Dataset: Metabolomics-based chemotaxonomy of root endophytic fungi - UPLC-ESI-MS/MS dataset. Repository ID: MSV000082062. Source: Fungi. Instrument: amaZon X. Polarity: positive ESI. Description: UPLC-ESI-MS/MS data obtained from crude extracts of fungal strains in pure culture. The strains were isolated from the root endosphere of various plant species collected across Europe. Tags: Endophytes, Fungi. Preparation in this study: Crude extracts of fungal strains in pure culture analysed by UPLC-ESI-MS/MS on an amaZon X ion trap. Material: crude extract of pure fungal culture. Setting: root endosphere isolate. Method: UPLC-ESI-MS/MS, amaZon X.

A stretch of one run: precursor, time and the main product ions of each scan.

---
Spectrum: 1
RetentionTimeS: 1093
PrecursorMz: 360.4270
mz_values: [175.131,177.137,186.042,312.291,332.200,333.166,340.290,341.087,342.166,343.182,343.837,344.868,345.839,346.849]
intensity_values: [0.24,0.10,0.06,0.05,0.37,0.05,0.05,0.06,0.98,0.13,0.12,0.22,1.00,0.12]

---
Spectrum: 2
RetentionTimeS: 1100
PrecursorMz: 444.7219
mz_values: [343.911,345.872,363.656,364.078,364.425,364.809,365.195,365.877,366.971,396.846,398.057,398.654,399.019,399.336]
intensity_values: [0.12,1.00,0.18,0.18,0.31,0.23,0.41,0.13,0.17,0.13,0.12,0.31,0.69,0.39]

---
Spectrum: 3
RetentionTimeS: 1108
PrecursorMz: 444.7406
mz_values: [309.969,343.913,344.893,345.916,346.919,364.913,366.019,366.201,366.914,397.986,399.115,399.344,399.876,429.029]
intensity_values: [0.52,0.38,0.65,1.00,0.44,0.41,0.37,0.40,0.37,0.40,0.34,0.46,0.58,0.44]

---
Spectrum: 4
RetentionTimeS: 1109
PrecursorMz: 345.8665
mz_values: [169.174,171.879,199.905,222.838,228.117,244.924,245.947,248.084,301.017,316.012,316.945,323.296,326.105,328.025]
intensity_values: [0.12,0.13,0.11,0.16,0.09,1.00,0.27,0.11,0.16,0.11,0.13,0.11,0.11,0.12]

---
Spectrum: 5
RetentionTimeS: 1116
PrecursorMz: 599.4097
mz_values: [462.711,505.860,523.870,551.609,551.867,555.179,559.000,568.420,569.944,578.930,580.157,581.894,588.994,591.966]
intensity_values: [0.30,0.51,0.57,0.50,0.40,0.46,0.41,0.41,0.30,0.30,0.29,1.00,0.42,0.76]

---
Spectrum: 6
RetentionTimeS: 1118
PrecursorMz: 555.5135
mz_values: [451.031,455.225,475.207,498.590,506.772,510.159,516.051,525.210,526.724,527.491,532.565,537.023,543.939,552.658]
intensity_values: [0.76,1.00,0.54,0.52,0.50,0.50,0.73,0.53,0.58,0.99,0.55,0.74,0.78,0.68]

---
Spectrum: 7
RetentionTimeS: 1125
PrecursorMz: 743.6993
mz_values: [513.146,538.104,539.223,541.110,553.211,569.207,570.178,644.939,713.330,714.313,715.404,725.282,730.491,734.679]
intensity_values: [0.25,0.26,0.45,0.44,0.25,1.00,0.35,0.23,0.94,0.65,0.27,0.33,0.27,0.25]

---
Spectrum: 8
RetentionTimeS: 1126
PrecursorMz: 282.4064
mz_values: [121.093,135.140,137.042,151.144,163.116,177.160,191.123,247.201,248.202,261.009,262.212,263.169,265.193,266.211]
intensity_values: [0.11,0.26,0.09,0.09,0.13,0.10,0.10,1.00,0.22,0.09,0.08,0.14,0.90,0.26]

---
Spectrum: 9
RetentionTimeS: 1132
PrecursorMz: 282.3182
mz_values: [111.150,121.128,149.124,151.030,163.105,165.100,167.102,191.093,191.236,195.077,247.214,248.255,264.195,265.232]
intensity_values: [0.13,0.16,0.26,0.11,0.30,0.11,0.11,0.14,0.10,0.10,1.00,0.17,0.18,0.89]

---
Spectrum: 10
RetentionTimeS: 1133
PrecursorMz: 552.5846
mz_values: [359.877,361.867,362.856,491.547,491.973,492.880,493.498,494.061,501.561,518.808,523.575,534.318,540.622,541.428]
intensity_values: [0.15,1.00,0.24,0.16,0.17,0.18,0.26,0.24,0.18,0.14,0.18,0.15,0.19,0.15]

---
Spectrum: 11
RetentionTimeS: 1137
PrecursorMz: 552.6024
mz_values: [359.862,361.842,453.123,490.598,491.250,492.009,492.416,493.177,494.800,495.125,522.752,523.344,523.877,534.308]
intensity_values: [0.20,1.00,0.13,0.15,0.17,0.27,0.12,0.19,0.16,0.19,0.20,0.14,0.29,0.31]

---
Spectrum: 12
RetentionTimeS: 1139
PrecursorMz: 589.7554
mz_values: [367.294,370.325,399.104,531.077,540.120,542.066,543.033,543.937,544.637,544.893,549.033,559.765,562.131,582.070]
intensity_values: [0.22,0.21,0.37,0.26,0.21,0.24,0.26,1.00,0.20,0.21,0.34,0.33,0.35,0.26]

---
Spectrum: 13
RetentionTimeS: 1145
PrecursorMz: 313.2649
mz_values: [109.115,121.084,125.081,139.146,165.115,219.236,237.186,238.805,239.088,253.023,259.084,259.306,294.147,294.921]
intensity_values: [0.49,0.47,0.92,0.47,0.41,0.57,0.96,0.45,1.00,0.62,0.42,0.74,0.47,0.49]

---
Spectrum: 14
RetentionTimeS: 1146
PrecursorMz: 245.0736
mz_values: [120.017,123.022,145.084,157.022,158.991,185.178,187.036,187.834,198.955,199.085,201.084,203.087,217.055,227.116]
intensity_values: [1.00,0.41,0.70,0.44,0.40,0.27,0.50,0.58,0.45,0.36,0.19,0.28,0.86,0.21]

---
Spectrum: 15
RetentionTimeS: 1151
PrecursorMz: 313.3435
mz_values: [109.132,117.084,123.146,137.048,159.178,179.184,180.991,187.209,195.241,237.129,258.272,296.712,298.084,303.116]
intensity_values: [0.56,0.22,1.00,0.18,0.24,0.29,0.21,0.23,0.24,0.38,0.28,0.37,0.21,0.21]

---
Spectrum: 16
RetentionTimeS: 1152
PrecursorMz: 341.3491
mz_values: [109.116,123.020,135.101,137.161,149.053,165.116,256.209,257.258,265.193,266.237,266.768,267.242,317.955,323.230]
intensity_values: [0.37,0.35,0.25,0.26,0.19,0.42,0.23,0.35,0.47,0.30,1.00,0.31,0.18,0.36]

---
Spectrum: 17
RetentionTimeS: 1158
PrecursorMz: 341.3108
mz_values: [123.112,151.150,165.108,201.022,247.210,265.278,266.088,266.995,283.007,296.210,304.305,321.366,328.990,332.928]
intensity_values: [0.69,0.81,0.54,1.00,0.55,0.95,0.55,0.81,0.53,0.55,0.50,0.85,0.48,0.76]

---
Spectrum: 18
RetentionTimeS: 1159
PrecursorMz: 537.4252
mz_values: [191.178,239.118,354.210,424.242,425.280,450.971,467.897,491.896,499.209,514.245,518.199,519.397,520.459,521.258]
intensity_values: [1.00,0.85,0.34,0.24,0.37,0.48,0.26,0.26,0.29,0.54,0.68,0.55,0.24,0.59]
